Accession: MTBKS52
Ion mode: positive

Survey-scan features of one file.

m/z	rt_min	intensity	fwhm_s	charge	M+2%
154.975	12.21	5.3e1	10	-	-
102.510	12.22	1.2e1	3	-	-
113.018	12.23	3.9e1	9	-	-
354.949	12.23	1.0e1	4	-	-
124.967	12.24	8.3e0	6	-	-
182.973	12.24	7.7e1	7	-	-
141.969	12.24	7.4e1	5	-	-
101.072	12.26	3.1e1	10	-	-
128.953	12.26	1.8e1	2	-	-
111.779	12.26	4.1e0	5	-	-
302.876	12.26	4.1e0	4	-	-
101.005	12.27	5.1e0	7	-	-
109.518	12.28	4.1e0	6	-	-
171.135	12.28	3.0e0	4	-	-
186.974	12.29	8.8e1	13	-	-
113.511	12.29	9.0e0	4	-	-
103.507	12.30	7.1e0	5	-	-
110.516	12.30	1.1e1	4	-	-
100.010	12.30	1.0e1	5	-	-
102.031	12.31	1.1e1	7	-	-
354.930	12.32	1.1e1	4	-	-
126.968	12.32	9.1e0	6	-	-
223.992	12.33	6.0e1	6	-	-
139.992	12.33	4.4e1	9	-	-
130.971	12.33	2.7e1	6	-	-
101.010	12.33	1.1e1	6	-	-
147.964	12.33	8.1e0	4	-	-
295.887	12.34	4.8e0	4	-	-
165.987	12.35	3.3e1	5	-	-
151.972	12.35	1.8e1	5	-	-
190.964	12.35	7.8e0	4	-	-
112.522	12.35	4.3e1	11	-	-
140.959	12.35	3.4e1	4	-	-
172.975	12.35	1.5e1	5	-	-
124.961	12.36	1.3e1	6	-	-
111.524	12.37	6.5e1	35	-	-
156.994	12.37	1.5e1	6	-	-
144.984	12.38	1.5e1	4	-	-
108.029	12.38	7.1e0	4	-	-
101.505	12.40	1.0e1	4	-	-
